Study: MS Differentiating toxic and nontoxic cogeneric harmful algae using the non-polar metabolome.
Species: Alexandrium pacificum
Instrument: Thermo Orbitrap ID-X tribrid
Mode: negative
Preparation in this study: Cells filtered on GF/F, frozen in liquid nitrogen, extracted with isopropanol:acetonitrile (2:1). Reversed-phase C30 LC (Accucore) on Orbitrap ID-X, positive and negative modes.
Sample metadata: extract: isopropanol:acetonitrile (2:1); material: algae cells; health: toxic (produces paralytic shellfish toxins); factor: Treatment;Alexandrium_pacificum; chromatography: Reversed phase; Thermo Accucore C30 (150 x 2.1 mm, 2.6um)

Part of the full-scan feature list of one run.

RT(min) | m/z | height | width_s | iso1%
6.48 | 877.751 | 3.1e5 | 13 | -
6.48 | 801.734 | 3.0e5 | 9 | -
6.48 | 743.692 | 3.0e5 | 12 | 69
6.48 | 789.698 | 2.9e5 | 10 | -
6.48 | 818.733 | 2.7e5 | 11 | -
6.48 | 989.840 | 2.5e5 | 18 | -
6.48 | 662.617 | 2.3e5 | 3 | -
6.48 | 636.601 | 2.2e5 | 14 | -
6.48 | 991.855 | 2.1e5 | 19 | -
6.48 | 989.876 | 2.1e5 | 8 | -
6.48 | 863.735 | 2.0e5 | 13 | -
6.48 | 895.703 | 2.0e5 | 3 | -
6.48 | 904.770 | 2.0e5 | 14 | -
6.48 | 1032.890 | 1.9e5 | 8 | -
6.48 | 948.832 | 1.9e5 | 12 | -
6.48 | 833.796 | 1.9e5 | 30 | -
6.48 | 1455.912 | 1.9e5 | 3 | 115
6.48 | 682.531 | 1.4e6 | 4 | -
6.48 | 579.535 | 1.4e6 | 8 | 46
6.48 | 745.708 | 1.3e6 | 16 | 53
6.48 | 775.719 | 1.3e6 | 10 | 53
6.48 | 847.776 | 8.5e5 | 14 | -
6.48 | 925.693 | 6.1e5 | 5 | 71
6.48 | 661.650 | 5.9e5 | 9 | -
6.48 | 621.582 | 5.6e5 | 9 | 53
6.48 | 803.714 | 5.2e5 | 10 | 66
6.48 | 719.656 | 5.2e5 | 11 | 58
6.48 | 649.650 | 5.1e5 | 6 | 49
6.48 | 787.719 | 5.0e5 | 8 | 42
6.48 | 691.624 | 4.7e5 | 9 | 48
6.48 | 743.677 | 4.5e5 | 4 | 55
6.48 | 905.782 | 4.2e5 | 9 | -
6.48 | 717.677 | 3.9e5 | 8 | 51
6.48 | 877.787 | 3.8e5 | 30 | 74
6.48 | 821.761 | 3.7e5 | 10 | 60
6.48 | 973.666 | 3.6e5 | 3 | -
6.48 | 919.689 | 3.5e5 | 6 | 75
6.48 | 1288.036 | 3.5e5 | 3 | 112
6.48 | 775.682 | 3.3e5 | 6 | 43
6.48 | 945.704 | 3.3e5 | 4 | 63
6.48 | 543.504 | 3.1e5 | 3 | -
6.48 | 773.703 | 3.1e5 | 9 | -
6.48 | 892.770 | 3.0e5 | 8 | 85
6.48 | 917.782 | 3.0e5 | 9 | -
6.48 | 1003.713 | 2.7e5 | 2 | -
6.48 | 890.790 | 2.7e5 | 21 | -
6.48 | 889.751 | 2.7e5 | 8 | 63
6.48 | 650.617 | 2.5e5 | 9 | -
6.48 | 1050.713 | 2.4e5 | 4 | -
6.48 | 605.587 | 2.4e5 | 18 | 63
6.48 | 693.604 | 2.1e5 | 10 | -
6.48 | 807.709 | 2.1e5 | 7 | -
6.48 | 493.500 | 2.0e5 | 7 | -
6.48 | 1017.871 | 1.9e5 | 35 | 86
6.49 | 819.745 | 1.1e6 | 22 | -
6.49 | 707.683 | 7.1e5 | 15 | -
6.49 | 1062.065 | 4.5e5 | 3 | 61
6.49 | 1262.037 | 4.1e5 | 3 | 104
6.49 | 765.568 | 3.8e5 | 3 | 58
6.49 | 869.688 | 3.7e5 | 7 | 65
6.49 | 952.712 | 3.4e5 | 4 | -
6.49 | 949.678 | 3.4e5 | 3 | -
6.49 | 846.764 | 3.3e5 | 9 | -
6.49 | 745.599 | 3.1e5 | 3 | -
6.49 | 947.792 | 3.0e5 | 8 | -
6.49 | 805.693 | 2.6e5 | 11 | -
6.49 | 973.678 | 2.5e5 | 12 | 68
6.49 | 1001.876 | 2.3e5 | 10 | -
6.49 | 943.688 | 2.2e5 | 7 | -
6.49 | 987.824 | 2.1e5 | 10 | -
6.49 | 733.635 | 2.0e5 | 10 | -
6.50 | 789.734 | 1.1e6 | 17 | 58
6.50 | 731.692 | 8.6e5 | 10 | 51
6.50 | 723.578 | 6.7e5 | 4 | 48
6.50 | 859.776 | 6.1e5 | 10 | 57
6.50 | 817.729 | 5.3e5 | 11 | -
6.50 | 635.598 | 4.8e5 | 10 | -
6.50 | 677.681 | 4.1e5 | 5 | -
6.50 | 817.802 | 3.7e5 | 18 | 72
6.50 | 832.748 | 3.6e5 | 9 | -
6.50 | 951.709 | 3.3e5 | 6 | -
6.50 | 675.629 | 3.3e5 | 11 | 57
6.50 | 901.787 | 3.0e5 | 9 | 63
6.50 | 173.436 | 2.8e5 | 8 | -
6.50 | 673.650 | 2.7e5 | 4 | 59
6.50 | 799.646 | 2.5e5 | 11 | 58
6.50 | 937.699 | 2.4e5 | 5 | -
6.50 | 887.771 | 2.4e5 | 10 | 76
6.50 | 694.644 | 2.3e5 | 7 | -
6.50 | 848.743 | 2.3e5 | 13 | -
6.50 | 947.720 | 2.3e5 | 7 | -
6.50 | 1765.951 | 2.2e5 | 10 | -
6.50 | 802.738 | 2.0e5 | 14 | -
6.50 | 929.818 | 2.0e5 | 9 | 84
6.50 | 1031.850 | 1.9e5 | 6 | -
6.50 | 990.843 | 1.9e5 | 18 | -
6.51 | 805.729 | 9.2e5 | 12 | -
6.51 | 801.662 | 6.0e5 | 4 | 45
6.51 | 809.575 | 4.9e5 | 4 | 57
6.51 | 889.787 | 4.7e5 | 19 | -
6.51 | 877.608 | 4.2e5 | 4 | 64
6.51 | 919.834 | 3.8e5 | 8 | 58
6.51 | 829.766 | 3.8e5 | 18 | 61
6.51 | 919.798 | 3.8e5 | 14 | -
6.51 | 862.759 | 3.5e5 | 10 | -
6.51 | 931.798 | 3.3e5 | 12 | -
6.51 | 706.644 | 3.2e5 | 13 | -
6.51 | 921.704 | 3.2e5 | 5 | 48
6.51 | 825.662 | 2.7e5 | 6 | 65
6.51 | 973.845 | 2.6e5 | 12 | 72
6.51 | 891.802 | 2.3e5 | 10 | -
6.51 | 871.813 | 2.2e5 | 10 | -
6.51 | 825.640 | 2.2e5 | 4 | -
6.51 | 1031.887 | 2.2e5 | 10 | -
6.51 | 769.582 | 2.2e5 | 8 | -
6.51 | 835.776 | 2.1e5 | 13 | -
6.52 | 623.573 | 1.7e6 | 4 | 48
6.52 | 917.631 | 8.5e5 | 4 | 81
6.52 | 903.803 | 5.0e5 | 11 | 73
6.52 | 722.675 | 4.1e5 | 10 | -
6.52 | 891.766 | 3.6e5 | 17 | -
6.52 | 709.543 | 3.5e5 | 3 | -
6.52 | 751.515 | 3.1e5 | 6 | -
6.52 | 760.727 | 2.9e5 | 6 | -
6.52 | 819.781 | 2.1e5 | 6 | -
6.53 | 820.748 | 5.8e5 | 19 | -
6.53 | 845.761 | 5.4e5 | 18 | -
6.53 | 831.745 | 4.4e5 | 12 | -
6.53 | 663.593 | 4.3e5 | 9 | -
6.53 | 835.740 | 3.8e5 | 15 | -
6.53 | 959.829 | 3.0e5 | 18 | 75
6.53 | 757.708 | 2.9e5 | 6 | 60
6.53 | 823.695 | 2.8e5 | 13 | 79
6.53 | 961.808 | 2.5e5 | 9 | -
6.53 | 903.766 | 2.5e5 | 15 | -
6.53 | 874.795 | 2.4e5 | 7 | -
6.53 | 885.683 | 2.2e5 | 3 | -
6.53 | 679.588 | 2.1e5 | 10 | -
6.54 | 763.719 | 1.5e6 | 16 | -
6.54 | 549.527 | 7.2e5 | 18 | -
6.54 | 962.641 | 2.3e5 | 2 | -
6.55 | 1395.349 | 9.2e5 | 3 | 107
6.55 | 778.738 | 7.1e5 | 12 | -
6.55 | 579.572 | 4.5e5 | 18 | -
6.55 | 719.532 | 2.5e5 | 3 | -
6.55 | 975.824 | 2.5e5 | 12 | -
6.55 | 915.803 | 2.2e5 | 18 | -
6.55 | 932.801 | 2.0e5 | 15 | -
6.56 | 667.878 | 3.6e5 | 4 | 65
6.56 | 876.379 | 1.9e5 | 3 | -
6.57 | 1097.731 | 9.4e5 | 4 | 90
6.57 | 764.722 | 8.9e5 | 15 | 26
6.57 | 231.932 | 3.3e5 | 12 | -
6.57 | 1017.501 | 3.2e5 | 4 | -
6.58 | 1358.748 | 3.6e5 | 4 | 63
6.58 | 580.575 | 1.9e5 | 19 | -
6.59 | 734.711 | 9.5e5 | 26 | -
6.59 | 839.690 | 2.7e5 | 17 | -
6.59 | 710.594 | 2.5e5 | 4 | 49
6.60 | 821.761 | 2.1e5 | 13 | -
6.60 | 997.699 | 1.9e5 | 4 | 70
6.61 | 1123.747 | 2.7e5 | 4 | 88
6.61 | 1071.715 | 2.0e5 | 3 | 70
6.62 | 158.975 | 1.6e6 | 3 | -
6.62 | 866.339 | 1.0e6 | 4 | 39
6.62 | 737.594 | 9.3e5 | 4 | 51
6.62 | 1175.745 | 6.2e5 | 4 | 76
6.62 | 763.609 | 5.1e5 | 4 | 51
6.62 | 783.599 | 2.8e5 | 3 | 50
6.62 | 999.694 | 2.8e5 | 8 | 71
6.62 | 771.651 | 2.2e5 | 3 | -
6.62 | 159.975 | 2.1e5 | 3 | -
6.62 | 923.719 | 1.9e5 | 4 | -
6.63 | 930.705 | 5.1e5 | 3 | 69
6.63 | 749.739 | 2.3e5 | 7 | -
6.63 | 170.833 | 2.1e5 | 8 | -
6.63 | 891.803 | 2.1e5 | 19 | -
6.63 | 971.495 | 2.0e5 | 3 | -
6.64 | 563.540 | 8.4e5 | 7 | -
6.64 | 1033.724 | 4.3e5 | 3 | 69
6.64 | 851.677 | 2.7e5 | 4 | 63
6.64 | 665.609 | 2.1e5 | 11 | 66
6.65 | 777.734 | 1.1e6 | 12 | -
6.65 | 593.551 | 9.6e5 | 17 | 42
6.65 | 825.662 | 6.4e5 | 7 | 52
6.65 | 695.547 | 5.2e5 | 3 | 66
6.65 | 791.750 | 3.3e5 | 12 | -
6.65 | 777.662 | 3.2e5 | 4 | 63
6.65 | 898.691 | 2.8e5 | 3 | 63
6.65 | 1372.763 | 2.5e5 | 3 | -
6.66 | 1256.809 | 9.4e5 | 4 | 88
6.66 | 804.753 | 8.9e5 | 23 | -
6.66 | 704.583 | 4.6e5 | 3 | -
6.66 | 674.886 | 3.1e5 | 3 | 94
6.66 | 1073.731 | 3.1e5 | 4 | 78
6.66 | 805.632 | 2.1e5 | 3 | 43
6.66 | 1031.789 | 1.9e5 | 3 | 88
6.67 | 1078.710 | 4.0e5 | 3 | 75
6.68 | 633.582 | 7.2e5 | 9 | 40
6.68 | 1143.701 | 5.2e5 | 3 | 72
6.68 | 924.707 | 2.7e5 | 4 | 39
6.69 | 1101.729 | 1.5e6 | 3 | 73
6.69 | 759.724 | 5.0e5 | 20 | -
6.70 | 803.750 | 1.7e6 | 21 | -
6.70 | 1469.367 | 6.4e5 | 3 | 112
6.70 | 735.715 | 3.2e5 | 6 | -
6.70 | 1039.747 | 2.0e5 | 3 | -
6.71 | 799.646 | 6.5e5 | 5 | 58
6.71 | 805.756 | 2.8e5 | 22 | -
6.71 | 692.701 | 2.0e5 | 15 | -
6.71 | 1359.879 | 4.1e5 | 4 | 85
6.71 | 1483.943 | 2.7e5 | 3 | -
6.72 | 946.692 | 4.0e5 | 4 | 58
6.72 | 724.610 | 2.3e5 | 3 | -
6.73 | 1024.708 | 8.3e5 | 4 | 69
6.73 | 1045.804 | 7.6e5 | 4 | 65
6.73 | 1868.442 | 6.1e5 | 3 | 117
6.73 | 705.576 | 5.7e5 | 3 | 50
6.73 | 1270.825 | 3.6e5 | 4 | 72
6.74 | 627.560 | 2.8e5 | 3 | -
6.74 | 751.566 | 2.1e5 | 4 | -
6.75 | 1099.746 | 9.4e5 | 3 | 85
6.75 | 856.689 | 4.2e5 | 4 | 61
6.76 | 901.549 | 1.6e6 | 4 | 69
6.76 | 801.662 | 9.2e5 | 4 | 56
6.76 | 1001.697 | 7.6e5 | 3 | 64
6.77 | 1075.746 | 1.6e6 | 3 | 66
6.77 | 1409.895 | 5.9e5 | 3 | 116
6.77 | 720.371 | 4.7e5 | 3 | -
6.77 | 827.677 | 4.6e5 | 8 | 59
6.78 | 690.685 | 8.6e5 | 12 | 25
6.78 | 861.683 | 4.3e5 | 3 | 52
6.78 | 691.697 | 3.9e5 | 12 | -
6.78 | 887.699 | 3.5e5 | 3 | 62
6.79 | 1544.387 | 8.7e5 | 3 | 91
6.79 | 1543.386 | 4.6e5 | 3 | -
6.79 | 863.808 | 3.0e5 | 10 | -
6.80 | 1309.863 | 4.4e5 | 3 | 82
6.80 | 1281.832 | 3.5e5 | 3 | 70
6.80 | 1033.724 | 2.6e5 | 3 | -
6.80 | 947.865 | 2.4e5 | 13 | -
6.80 | 158.975 | 1.9e5 | 4 | -
6.81 | 905.640 | 2.9e5 | 5 | 57
6.81 | 1335.879 | 2.8e5 | 7 | -
6.81 | 878.790 | 2.1e5 | 11 | -
6.81 | 962.884 | 1.9e5 | 26 | -
6.82 | 791.750 | 1.1e6 | 6 | -
6.82 | 848.780 | 4.3e5 | 13 | 67
6.82 | 887.808 | 4.2e5 | 13 | -
6.82 | 1001.710 | 2.9e5 | 4 | -
6.82 | 1193.750 | 2.6e5 | 3 | 78
6.82 | 905.818 | 2.3e5 | 9 | -
6.83 | 829.693 | 7.4e5 | 4 | 55
6.83 | 577.556 | 6.7e5 | 9 | 38
6.83 | 1151.778 | 6.5e5 | 4 | 82
6.83 | 647.598 | 6.2e5 | 10 | 48
6.83 | 773.739 | 6.1e5 | 12 | 57
6.83 | 889.824 | 6.1e5 | 14 | 66
6.83 | 989.876 | 2.5e5 | 8 | 68
6.83 | 689.682 | 1.6e6 | 12 | -
6.83 | 861.792 | 9.1e5 | 29 | 71
6.83 | 819.781 | 8.8e5 | 11 | 62
6.83 | 593.587 | 6.2e5 | 13 | 47
6.83 | 977.709 | 6.1e5 | 6 | 60
6.83 | 649.614 | 5.1e5 | 6 | 50
6.83 | 959.865 | 4.1e5 | 15 | 81
6.83 | 873.792 | 3.6e5 | 10 | -
6.83 | 931.871 | 3.1e5 | 8 | -
6.83 | 975.860 | 2.9e5 | 9 | 93
6.83 | 947.829 | 2.8e5 | 9 | -
6.83 | 802.774 | 2.6e5 | 11 | 57
6.83 | 1045.902 | 2.6e5 | 8 | 52
6.83 | 989.913 | 2.4e5 | 10 | 65
6.83 | 799.755 | 2.3e5 | 6 | -
6.83 | 906.822 | 2.2e5 | 10 | -
6.83 | 864.811 | 2.1e5 | 12 | -
6.83 | 785.740 | 2.0e5 | 9 | 60
6.83 | 943.834 | 2.0e5 | 12 | 66
6.83 | 930.858 | 1.9e5 | 23 | -
6.84 | 685.543 | 1.2e6 | 3 | 45
6.84 | 831.781 | 9.0e5 | 12 | 60
6.84 | 607.567 | 8.3e5 | 8 | 39
6.84 | 817.766 | 8.2e5 | 13 | 62
6.84 | 903.839 | 6.6e5 | 21 | 68
6.84 | 591.572 | 5.2e5 | 14 | -
6.84 | 703.697 | 4.6e5 | 7 | 57
6.84 | 945.850 | 4.4e5 | 10 | 72
6.84 | 901.824 | 4.2e5 | 12 | 72
6.84 | 931.834 | 4.2e5 | 8 | 56
6.84 | 1003.892 | 3.8e5 | 9 | 46
6.84 | 684.547 | 3.5e5 | 3 | -
6.84 | 871.813 | 3.2e5 | 9 | 58
6.84 | 888.811 | 2.8e5 | 14 | -
6.84 | 1017.907 | 2.7e5 | 10 | 70
6.84 | 987.860 | 2.5e5 | 12 | 50
6.84 | 173.435 | 2.5e5 | 6 | -
6.84 | 987.897 | 2.4e5 | 9 | -
6.84 | 843.781 | 2.4e5 | 7 | 60
6.84 | 1015.892 | 2.4e5 | 10 | 67
6.84 | 701.549 | 2.1e5 | 4 | -
6.84 | 865.742 | 2.0e5 | 5 | -
6.84 | 715.697 | 2.0e5 | 9 | -
6.85 | 805.766 | 1.5e6 | 9 | 52
6.85 | 789.771 | 1.4e6 | 3 | -
6.85 | 791.750 | 1.2e6 | 4 | 60
6.85 | 1051.746 | 6.7e5 | 4 | 65
6.85 | 661.614 | 5.7e5 | 10 | 44
6.85 | 917.819 | 5.5e5 | 12 | 61
6.85 | 875.808 | 5.3e5 | 25 | 57
6.85 | 917.855 | 3.7e5 | 17 | -
6.85 | 815.786 | 3.6e5 | 29 | -
6.85 | 608.607 | 3.6e5 | 12 | -
6.85 | 943.870 | 3.2e5 | 11 | 64
6.85 | 973.881 | 2.5e5 | 23 | 70
6.85 | 1054.744 | 2.2e5 | 6 | -
6.85 | 173.436 | 2.2e5 | 19 | -
6.85 | 1002.916 | 2.1e5 | 9 | -
6.85 | 731.656 | 2.0e5 | 3 | -
6.85 | 1059.918 | 2.0e5 | 14 | 67
6.86 | 787.755 | 1.0e6 | 10 | 67
6.86 | 776.758 | 8.9e5 | 13 | 32
6.86 | 859.813 | 4.5e5 | 23 | 82
6.86 | 607.578 | 4.1e5 | 4 | 38
6.86 | 859.849 | 3.5e5 | 11 | -
6.86 | 889.860 | 3.4e5 | 9 | -
6.86 | 915.839 | 3.0e5 | 11 | -
6.86 | 1183.768 | 3.0e5 | 4 | 62
6.86 | 929.855 | 2.9e5 | 24 | -
6.86 | 881.738 | 2.7e5 | 9 | 75
6.86 | 973.917 | 2.1e5 | 9 | -
6.86 | 1033.902 | 2.1e5 | 13 | -
6.86 | 625.569 | 2.0e5 | 4 | -
6.86 | 791.787 | 1.9e5 | 11 | -
6.87 | 1617.404 | 6.1e5 | 3 | 119
6.87 | 926.723 | 4.0e5 | 4 | 61
6.87 | 1171.732 | 2.8e5 | 4 | 90
6.87 | 1177.793 | 2.3e5 | 4 | -
6.88 | 1129.760 | 1.2e6 | 4 | 68
6.88 | 1028.729 | 6.5e5 | 8 | -
6.88 | 1222.858 | 4.5e5 | 4 | 81
6.88 | 1128.782 | 3.2e5 | 4 | -
6.88 | 719.729 | 2.7e5 | 7 | -
6.89 | 607.603 | 8.9e5 | 10 | -
6.89 | 879.709 | 4.9e5 | 6 | 55
6.89 | 621.619 | 4.1e5 | 12 | 38
6.89 | 905.725 | 2.6e5 | 4 | 78
6.89 | 1053.741 | 2.5e5 | 7 | -
6.89 | 847.803 | 2.3e5 | 10 | -
6.89 | 720.732 | 2.0e5 | 5 | -
6.90 | 775.755 | 1.7e6 | 16 | -
6.90 | 853.693 | 8.9e5 | 6 | 66
6.90 | 805.693 | 3.6e5 | 4 | 69
6.90 | 816.790 | 2.5e5 | 33 | -
6.90 | 1077.762 | 2.4e5 | 5 | 72
6.90 | 765.625 | 2.2e5 | 6 | 55
6.90 | 1071.701 | 2.1e5 | 3 | -
6.90 | 857.834 | 2.1e5 | 9 | -
6.90 | 952.738 | 1.9e5 | 5 | -
6.91 | 845.797 | 1.4e6 | 14 | -
6.91 | 231.932 | 3.5e5 | 25 | -
6.91 | 918.858 | 2.7e5 | 14 | 35
6.91 | 592.575 | 2.4e5 | 15 | -
6.91 | 905.819 | 2.0e5 | 8 | -
6.92 | 801.771 | 3.6e5 | 13 | -
6.92 | 1029.731 | 3.4e5 | 7 | 59
6.92 | 1210.858 | 2.2e5 | 4 | 74
6.93 | 1098.821 | 2.6e5 | 4 | -
6.93 | 1031.923 | 1.9e5 | 30 | 65
6.94 | 761.739 | 1.7e6 | 9 | 49
6.94 | 846.800 | 8.9e5 | 14 | -
6.94 | 894.370 | 8.7e5 | 4 | 54
6.94 | 1031.745 | 6.7e5 | 3 | 76
6.94 | 635.598 | 4.6e5 | 23 | 46
6.94 | 1073.836 | 4.5e5 | 4 | 69
6.94 | 869.559 | 4.5e5 | 3 | 56
6.94 | 1691.424 | 3.6e5 | 3 | 98
6.94 | 1417.933 | 3.5e5 | 8 | 119
6.94 | 723.578 | 2.1e5 | 3 | -
6.94 | 916.843 | 1.9e5 | 14 | -
6.94 | 158.975 | 8.3e5 | 4 | -
6.94 | 621.582 | 6.4e5 | 14 | 49
6.94 | 1236.873 | 3.1e5 | 4 | -
6.94 | 859.751 | 2.9e5 | 4 | 86
6.94 | 961.881 | 2.6e5 | 22 | -
6.94 | 885.767 | 2.5e5 | 4 | 58
6.94 | 927.694 | 2.4e5 | 4 | -
6.95 | 549.563 | 2.2e5 | 7 | 50
7.00 | 1014.775 | 2.4e5 | 3 | 52
7.01 | 1066.807 | 1.5e6 | 4 | 73
7.01 | 1040.791 | 6.9e5 | 4 | 68
7.01 | 1765.443 | 3.2e5 | 3 | 136
7.01 | 1537.901 | 2.5e5 | 3 | 94
7.01 | 1445.965 | 1.9e5 | 9 | 74
7.02 | 833.797 | 6.1e5 | 13 | 60
7.02 | 733.745 | 2.6e5 | 12 | 59
7.03 | 1094.838 | 3.0e5 | 4 | -
7.04 | 731.729 | 1.2e6 | 12 | 53
7.04 | 665.620 | 3.2e5 | 3 | 58
7.04 | 1121.750 | 2.9e5 | 4 | 86
7.04 | 874.832 | 2.8e5 | 15 | -
